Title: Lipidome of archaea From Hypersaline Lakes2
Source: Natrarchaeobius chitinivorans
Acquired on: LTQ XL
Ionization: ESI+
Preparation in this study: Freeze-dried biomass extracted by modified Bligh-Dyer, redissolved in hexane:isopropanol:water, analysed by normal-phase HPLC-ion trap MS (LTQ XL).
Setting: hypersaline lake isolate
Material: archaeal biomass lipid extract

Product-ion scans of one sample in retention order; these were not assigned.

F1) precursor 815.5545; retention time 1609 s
591.4936 : 100
357.3314 : 87
313.3017 : 78
309.2317 : 64
771.6036 : 64
353.2942 : 55
727.5812 : 54
265.1978 : 54
397.4188 : 51
221.2268 : 38
441.4279 : 30
485.3363 : 29
795.4655 : 28
267.0987 : 25
796.6346 : 23
595.4741 : 22
177.1732 : 22
772.6695 : 22

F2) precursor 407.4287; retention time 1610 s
360.3573 : 100
361.4381 : 23

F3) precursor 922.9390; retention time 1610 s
270.2572 : 100
288.2450 : 22
904.8767 : 21
920.7790 : 19
642.7482 : 18
903.8415 : 17
852.7700 : 13
624.5569 : 12
190.2178 : 11
905.8154 : 9
271.2336 : 9
643.6418 : 7
902.7094 : 6
767.7729 : 6
199.0250 : 5
853.8193 : 5
906.9341 : 5
537.6734 : 4

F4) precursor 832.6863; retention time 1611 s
815.6470 : 100
816.6618 : 43
830.7930 : 21
676.8110 : 9
814.9296 : 9
813.6371 : 7
591.3926 : 6
309.2948 : 5
813.0161 : 5
265.2562 : 5
357.3640 : 5
771.4949 : 5
313.3123 : 4
795.5709 : 4
353.2692 : 4

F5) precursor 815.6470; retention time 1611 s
357.2914 : 100
591.3798 : 73
313.2585 : 60
265.2423 : 57
309.3669 : 53
727.6845 : 51
771.3805 : 43
397.3954 : 42
353.3086 : 39
177.1681 : 39
221.2342 : 37
795.5781 : 36
441.4193 : 28
529.3295 : 25
551.5645 : 24
592.3162 : 21
709.4674 : 19
485.4126 : 19

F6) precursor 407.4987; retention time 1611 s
360.3733 : 100
361.4084 : 23

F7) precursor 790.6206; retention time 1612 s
406.4623 : 100
407.4459 : 19
773.5693 : 16
774.6517 : 5

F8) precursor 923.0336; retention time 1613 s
208.2559 : 100
270.1974 : 52
905.8711 : 12
904.8191 : 12
288.2809 : 10
642.6759 : 10
209.2259 : 9
190.1475 : 8
903.6922 : 8
920.7885 : 8
852.8039 : 7
624.4834 : 6
853.8235 : 5
902.7480 : 4
885.7141 : 4

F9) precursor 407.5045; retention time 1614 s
360.3448 : 100
361.4043 : 24
362.4306 : 4

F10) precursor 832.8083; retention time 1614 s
815.7293 : 100
816.6021 : 47
830.7626 : 41
815.0234 : 19
813.7363 : 14
676.7995 : 13
795.5676 : 9
591.4284 : 7
357.2532 : 5
309.2742 : 5
353.3226 : 5
812.8608 : 4
397.3223 : 4
677.8198 : 4
796.5272 : 4
265.3305 : 4
797.6241 : 4
441.3037 : 3

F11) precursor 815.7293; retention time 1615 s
313.3838 : 100
591.5116 : 92
357.1619 : 84
265.2389 : 60
727.4684 : 58
795.3894 : 55
309.2352 : 47
221.0712 : 45
397.1979 : 44
353.2197 : 42
797.5920 : 41
177.1120 : 41
771.6248 : 36
485.3664 : 35
441.2535 : 35
529.3112 : 26
796.2722 : 24
533.4982 : 22

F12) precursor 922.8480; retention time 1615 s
208.1836 : 100
270.2910 : 41
642.5572 : 14
288.2215 : 13
903.7387 : 10
904.8691 : 10
209.2636 : 9
920.7285 : 9
852.7192 : 9
643.6155 : 8
271.3286 : 5
624.6723 : 5
905.9263 : 5
902.9800 : 4
907.0085 : 3
853.8555 : 3

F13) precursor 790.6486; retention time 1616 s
406.3906 : 100
407.4036 : 20
773.5621 : 18
774.5887 : 6
591.4260 : 4

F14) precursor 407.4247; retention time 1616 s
360.3796 : 100
361.3663 : 25

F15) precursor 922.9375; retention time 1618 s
270.2299 : 100
642.5873 : 77
852.7879 : 30
288.2912 : 27
920.8096 : 24
643.5654 : 23
904.8765 : 17
906.0406 : 17
271.1809 : 12
624.5021 : 11
904.0145 : 11
457.3941 : 10
473.5431 : 8
537.1550 : 7
903.0330 : 7
644.7331 : 7
199.2202 : 7
625.6595 : 6

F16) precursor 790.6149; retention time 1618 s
406.3860 : 100
407.4030 : 20
773.4847 : 19
774.5310 : 7
591.4517 : 4

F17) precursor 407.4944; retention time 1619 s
360.3802 : 100
361.4161 : 24

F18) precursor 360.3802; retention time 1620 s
343.2930 : 100
292.1335 : 27

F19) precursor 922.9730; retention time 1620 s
208.2541 : 100
642.5453 : 71
270.1991 : 52
643.5674 : 29
288.2008 : 11
852.8860 : 11
903.8289 : 11
209.2105 : 9
920.6841 : 9
904.8672 : 9
644.7133 : 8
905.9044 : 7
902.9739 : 5
473.4510 : 5
624.7455 : 4
537.4439 : 4
271.3339 : 4
907.1819 : 3

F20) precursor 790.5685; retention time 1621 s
406.4710 : 100
773.5833 : 20
407.4758 : 19
774.5665 : 7
591.4636 : 4

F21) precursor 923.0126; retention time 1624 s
642.5801 : 100
208.2587 : 44
643.6345 : 34
270.1432 : 22
457.4356 : 16
644.5496 : 13
852.7388 : 11
904.7919 : 11
920.8872 : 10
903.7336 : 10
473.4970 : 6
905.9008 : 5
288.3274 : 5
537.8574 : 4
458.4824 : 4
853.7212 : 3
902.9213 : 3
537.0081 : 3

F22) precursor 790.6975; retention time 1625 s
406.4710 : 100
773.5754 : 21
407.4583 : 20
774.5955 : 8
591.4874 : 4

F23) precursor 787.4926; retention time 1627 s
591.5170 : 100
329.1588 : 67
265.1895 : 61
285.2730 : 54
353.1272 : 53
309.2051 : 50
699.6039 : 48
743.4969 : 45
177.2131 : 40
221.1234 : 35
397.3643 : 30
485.4443 : 27
441.2285 : 26
255.2463 : 25
744.5903 : 23
655.5302 : 19
592.4941 : 16
330.3107 : 16

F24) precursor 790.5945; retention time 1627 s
406.4567 : 100
773.6402 : 22
407.4416 : 16
774.6104 : 7
591.5615 : 3

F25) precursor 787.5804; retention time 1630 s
591.4355 : 100
329.1974 : 90
699.5789 : 59
177.1349 : 53
309.2625 : 52
265.2531 : 52
353.2719 : 50
743.4688 : 48
221.2350 : 46
397.3249 : 35
255.2828 : 32
441.2568 : 29
485.3214 : 22
592.6360 : 22
330.3010 : 22
769.3710 : 21
611.5274 : 20
523.5369 : 19

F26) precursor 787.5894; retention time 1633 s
285.3364 : 100
329.2271 : 96
591.4323 : 94
699.4849 : 63
265.2149 : 62
353.2225 : 60
743.6415 : 60
309.2818 : 60
397.3244 : 54
221.1975 : 48
441.3153 : 42
177.1656 : 36
529.3196 : 31
567.5571 : 26
485.4649 : 26
503.5019 : 26
592.4493 : 24
700.5803 : 23

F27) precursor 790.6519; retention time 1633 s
406.3716 : 100
407.3558 : 20
773.4438 : 20
774.6176 : 9

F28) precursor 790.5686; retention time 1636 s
406.3909 : 100
773.5646 : 21
407.4740 : 20
774.6041 : 8

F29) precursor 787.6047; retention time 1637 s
591.5614 : 100
329.2351 : 81
265.2945 : 69
285.2759 : 60
743.5507 : 60
699.5375 : 57
309.3002 : 54
353.1965 : 49
397.4222 : 47
255.2924 : 45
441.3458 : 37
221.2155 : 36
177.2286 : 34
479.5364 : 26
769.3670 : 24
744.7033 : 24
485.4088 : 20
767.7501 : 20

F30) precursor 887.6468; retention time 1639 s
385.3013 : 100
635.4594 : 73
341.3575 : 72
799.6087 : 57
353.2931 : 51
309.2997 : 49
265.1931 : 47
843.5472 : 44
397.2800 : 38
441.4868 : 31
529.4197 : 26
636.5776 : 25
485.4069 : 22
844.5995 : 19
800.5987 : 16
869.4456 : 16
623.6511 : 15
535.5825 : 12

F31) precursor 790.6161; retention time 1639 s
406.4115 : 100
407.4543 : 20
773.5672 : 20
774.6891 : 7

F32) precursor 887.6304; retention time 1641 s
385.3976 : 100
635.5067 : 71
341.2101 : 65
843.6468 : 51
309.2949 : 49
397.3015 : 41
441.3754 : 38
799.7100 : 37
353.3483 : 31
221.2094 : 29
485.4716 : 23
636.5284 : 21
844.6976 : 17
755.4595 : 16
781.5307 : 15
547.4508 : 14
800.7540 : 13
573.3206 : 12

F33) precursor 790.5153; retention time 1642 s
406.4208 : 100
773.6232 : 20
774.6718 : 7

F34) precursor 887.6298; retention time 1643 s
385.4352 : 100
635.3798 : 89
341.3132 : 82
843.7269 : 62
799.6116 : 59
309.2462 : 56
265.2262 : 56
353.3401 : 50
397.3583 : 47
441.3527 : 45
755.5511 : 39
221.2094 : 38
800.6391 : 26
529.2164 : 23
485.5051 : 20
579.5787 : 20
667.7620 : 19
636.5657 : 19

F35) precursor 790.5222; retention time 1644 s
406.4214 : 100
773.5666 : 25
407.4583 : 20
774.6578 : 9

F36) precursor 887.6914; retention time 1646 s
385.2756 : 100
635.4455 : 91
843.5530 : 62
265.2239 : 55
799.7287 : 53
353.3076 : 49
309.1680 : 45
485.3189 : 38
397.3195 : 32
844.5899 : 29
441.4672 : 29
755.5856 : 28
800.7855 : 27
221.1995 : 27
623.4901 : 24
617.4614 : 23
579.6065 : 20
667.6761 : 19

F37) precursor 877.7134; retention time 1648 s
733.6635 : 100
597.3403 : 53
734.6357 : 36
435.4894 : 13
453.3843 : 12
761.9164 : 11
598.4849 : 10
356.8495 : 9
579.3922 : 9
762.8854 : 8
225.0522 : 7
243.0586 : 5
635.5856 : 4
281.0396 : 4
338.7750 : 3
355.2834 : 3
211.2175 : 3

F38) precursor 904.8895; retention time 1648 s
887.6956 : 100
888.6535 : 54
887.0766 : 27
885.6872 : 18
385.3265 : 7
635.3732 : 6
889.7102 : 6
309.2668 : 5
341.3292 : 5
353.3193 : 4
265.2798 : 4
397.3256 : 4
441.3348 : 3

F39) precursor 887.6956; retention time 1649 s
635.5335 : 100
385.3486 : 95
353.2397 : 78
341.3043 : 68
309.2495 : 64
843.6926 : 63
397.2811 : 51
441.3867 : 50
799.6198 : 45
265.2196 : 41
221.2137 : 32
529.5003 : 31
844.7410 : 30
485.3109 : 30
798.9826 : 18
636.5600 : 17
667.5179 : 15
386.3767 : 15

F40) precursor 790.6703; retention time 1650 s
406.3424 : 100
773.4949 : 27
407.4125 : 20
774.6130 : 12

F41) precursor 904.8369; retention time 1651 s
887.7087 : 100
888.6273 : 53
885.6771 : 40
886.9485 : 29
635.4449 : 9
385.2810 : 8
309.2411 : 7
353.4139 : 6
341.2787 : 6
889.6870 : 6
397.3507 : 5
843.6596 : 4
265.2148 : 4
221.1295 : 4
485.3176 : 4
799.6320 : 3
529.3215 : 3
441.3236 : 3

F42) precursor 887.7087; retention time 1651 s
635.4055 : 100
385.3119 : 75
341.2814 : 71
353.3410 : 66
265.2746 : 56
309.2706 : 53
397.2720 : 49
843.7031 : 42
799.7207 : 41
485.4203 : 39
441.3016 : 31
221.2368 : 31
636.5186 : 24
529.3022 : 23
844.7477 : 20
797.6545 : 20
841.8294 : 18
383.3278 : 17

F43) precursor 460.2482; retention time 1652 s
380.2855 : 100
452.8235 : 34
451.9516 : 15
443.1795 : 4
444.4360 : 4

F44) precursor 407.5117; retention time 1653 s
360.4276 : 100
361.4168 : 27

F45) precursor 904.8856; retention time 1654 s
887.6697 : 100
885.6365 : 72
886.8704 : 47
888.6686 : 42
635.5341 : 8
385.3945 : 7
889.7661 : 7
309.3005 : 7
353.2839 : 6
397.3265 : 6
221.1845 : 5
341.2936 : 4
485.3525 : 4
441.3452 : 4
339.3208 : 3

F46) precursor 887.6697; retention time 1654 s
635.4752 : 100
265.1537 : 60
353.3770 : 50
309.3237 : 45
843.6369 : 44
397.2599 : 40
385.3846 : 40
485.3911 : 39
341.3976 : 35
383.3854 : 30
797.6201 : 30
441.3671 : 28
841.4891 : 27
529.3084 : 25
799.6609 : 25
573.3754 : 23
798.9335 : 17
636.4995 : 16

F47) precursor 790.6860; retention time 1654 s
406.4386 : 100
773.6968 : 25
774.5877 : 10
773.0936 : 4

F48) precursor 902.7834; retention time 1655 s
885.6963 : 100
886.7119 : 44
887.7375 : 38
635.4087 : 7
397.1984 : 6
900.9676 : 5
309.2164 : 5
353.3171 : 5
265.2784 : 4
383.1206 : 4
485.3229 : 4
841.5378 : 4
900.2014 : 4
441.3103 : 3
603.6008 : 3

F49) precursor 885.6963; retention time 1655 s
635.3998 : 100
339.3293 : 73
383.2014 : 71
265.2342 : 68
397.3817 : 64
841.6526 : 60
797.6781 : 58
221.2148 : 56
309.2695 : 52
353.1933 : 51
441.3742 : 45
485.5213 : 37
842.6960 : 30
636.5338 : 28
621.5570 : 28
267.2737 : 27
295.2594 : 23
753.7637 : 22

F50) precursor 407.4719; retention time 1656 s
360.4263 : 100

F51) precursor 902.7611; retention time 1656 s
885.6974 : 100
886.6968 : 43
887.6475 : 23
635.5154 : 6
900.9405 : 6
309.2000 : 5
383.1486 : 4
265.2403 : 4
339.3750 : 4
353.3587 : 4
397.2341 : 3
221.1615 : 3

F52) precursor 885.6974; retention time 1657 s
635.4202 : 100
339.1858 : 94
309.2019 : 91
383.3088 : 79
797.5500 : 77
397.2738 : 69
265.1597 : 64
353.3900 : 55
841.7655 : 53
221.2563 : 50
441.3334 : 46
485.5063 : 45
573.5538 : 41
842.7650 : 37
867.5477 : 34
665.6649 : 32
547.4469 : 30
603.4715 : 30

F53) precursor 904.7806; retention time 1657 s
885.7134 : 100
887.6254 : 59
886.7319 : 49
888.6421 : 24
635.4417 : 7
353.2275 : 5
397.2877 : 5
309.2953 : 5
383.3301 : 4
441.3340 : 4
339.3773 : 4
221.2500 : 3

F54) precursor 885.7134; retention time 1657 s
635.5550 : 100
797.5286 : 98
841.6811 : 91
309.2562 : 77
339.2313 : 76
383.2800 : 60
397.2404 : 58
353.3310 : 53
265.2034 : 44
577.5113 : 40
221.2328 : 39
441.5013 : 33
621.7151 : 31
559.4175 : 21
636.5796 : 20
573.5837 : 20
709.6584 : 18
529.3907 : 18

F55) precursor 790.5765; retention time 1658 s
406.4320 : 100
773.6525 : 22
407.4711 : 18
774.6396 : 9

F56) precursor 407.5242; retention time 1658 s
360.4190 : 100
361.5321 : 23
362.4630 : 4

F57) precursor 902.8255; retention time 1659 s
885.6282 : 100
886.6183 : 46
887.7395 : 21
339.3479 : 5
397.4006 : 4
265.2624 : 4
353.2083 : 4
383.3727 : 4
635.5785 : 4
309.2995 : 4
900.7954 : 4
221.2041 : 3

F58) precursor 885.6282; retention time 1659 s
635.3719 : 100
339.3050 : 78
841.5563 : 71
383.2005 : 69
797.6072 : 65
309.1989 : 58
265.3078 : 54
397.2927 : 40
353.3864 : 39
573.5214 : 39
221.1333 : 37
441.3281 : 31
753.5496 : 30
529.3591 : 30
636.3831 : 27
779.4274 : 24
842.6778 : 23
798.6927 : 22

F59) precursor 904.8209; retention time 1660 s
885.6702 : 100
886.7100 : 46
887.6575 : 36
888.6329 : 12
635.4598 : 6
309.2345 : 5
397.3430 : 4
383.3211 : 4
353.2505 : 4
339.4213 : 4
265.2181 : 4
221.1568 : 3

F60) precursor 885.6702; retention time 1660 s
841.7664 : 100
339.3171 : 84
635.4929 : 84
797.6021 : 71
383.2961 : 66
397.2721 : 63
309.2643 : 59
441.3748 : 51
353.3391 : 49
265.3083 : 39
842.7922 : 33
753.7199 : 32
636.4714 : 26
221.2321 : 25
547.4645 : 24
485.4166 : 24
529.4645 : 23
559.1953 : 22

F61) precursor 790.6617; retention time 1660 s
406.4147 : 100
773.5221 : 25
407.4583 : 20
774.5633 : 10

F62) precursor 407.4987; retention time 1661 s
360.4192 : 100

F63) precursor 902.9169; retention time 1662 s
885.6328 : 100
886.6597 : 52
887.5776 : 21
635.4336 : 8
339.3599 : 5
309.2124 : 5
383.4396 : 4
265.1917 : 4
397.4203 : 4
441.2927 : 4
353.3121 : 4

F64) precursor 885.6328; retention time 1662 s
635.4720 : 100
841.6278 : 81
339.3665 : 65
797.7007 : 56
353.3129 : 55
309.2807 : 55
383.2136 : 49
265.1695 : 40
441.3375 : 39
485.2910 : 36
397.2903 : 28
221.1422 : 24
603.3963 : 23
529.5018 : 23
798.7432 : 23
842.6135 : 22
621.4761 : 20
283.1883 : 18

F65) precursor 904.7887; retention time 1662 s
885.6841 : 100
886.7513 : 47
887.7131 : 29
888.6233 : 9
309.3086 : 4
339.3131 : 4
635.3841 : 4
353.2476 : 3
265.2298 : 3
383.2622 : 3

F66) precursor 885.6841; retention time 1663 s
635.5259 : 100
841.5493 : 84
383.3036 : 82
309.2144 : 73
265.2712 : 66
797.6279 : 66
441.3887 : 47
397.3223 : 42
221.2747 : 38
353.4009 : 37
709.5570 : 28
577.5423 : 27
485.3528 : 26
779.5859 : 26
798.6441 : 23
529.3266 : 22
842.6484 : 22
311.3762 : 22

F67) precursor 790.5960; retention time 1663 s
406.3970 : 100
773.5401 : 22
407.3571 : 20
774.6618 : 9

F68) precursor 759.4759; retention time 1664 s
591.5516 : 100
301.2589 : 62
257.2281 : 54
265.1722 : 45
309.3061 : 45
715.5064 : 40
227.2686 : 40
177.1523 : 39
671.6226 : 38
397.2809 : 34
353.3721 : 32
221.2320 : 29
485.5016 : 28
441.2614 : 19
477.3500 : 18
672.7036 : 17
716.6412 : 16
609.4422 : 16

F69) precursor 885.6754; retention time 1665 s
635.5566 : 100
383.4171 : 56
441.2251 : 53
339.3127 : 52
841.7509 : 48
309.2899 : 46
797.6334 : 45
397.2946 : 44
265.2271 : 43
353.3438 : 41
753.6392 : 37
221.1468 : 37
529.3964 : 31
485.3516 : 20
573.3263 : 16
647.4630 : 16
691.5181 : 16
636.5467 : 15

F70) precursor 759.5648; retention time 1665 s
591.6185 : 100
715.5140 : 63
257.3037 : 63
301.2379 : 60
353.2466 : 57
309.2020 : 56
671.6335 : 55
265.2133 : 54
227.2290 : 54
177.1662 : 47
397.2883 : 47
221.1949 : 42
653.3667 : 34
441.3427 : 31
485.4517 : 28
627.4771 : 23
592.4926 : 22
495.3832 : 20

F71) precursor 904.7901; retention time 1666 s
885.6194 : 100
886.6028 : 46
887.6491 : 21
888.7244 : 7
309.3040 : 4
635.5001 : 4
265.1960 : 4
397.2983 : 3
353.3156 : 3
441.3321 : 3
383.3798 : 3

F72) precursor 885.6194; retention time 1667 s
635.4277 : 100
309.2537 : 83
383.2000 : 68
339.3141 : 66
841.6534 : 58
797.6456 : 52
353.3614 : 50
397.2810 : 42
221.2210 : 39
265.2653 : 35
636.4908 : 33
441.3638 : 33
485.3178 : 31
691.4459 : 28
529.3546 : 25
753.7949 : 22
547.5551 : 21
621.5609 : 20

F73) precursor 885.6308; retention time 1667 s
635.4583 : 100
339.2251 : 86
383.2070 : 78
797.6147 : 71
309.3851 : 69
397.2054 : 61
265.2076 : 60
841.7139 : 59
353.2165 : 58
441.3261 : 56
485.3179 : 42
636.4552 : 34
867.7439 : 30
798.6498 : 30
221.0145 : 29
529.3063 : 28
842.6887 : 26
577.5032 : 24

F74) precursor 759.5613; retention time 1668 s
591.3965 : 100
301.2485 : 80
257.3185 : 63
309.2899 : 61
227.2006 : 58
671.6233 : 54
715.5483 : 52
265.1953 : 46
177.1859 : 42
353.2830 : 41
221.0800 : 40
441.3738 : 34
397.3889 : 34
627.5126 : 29
592.5053 : 23
485.3168 : 21
609.4531 : 21
741.3895 : 20
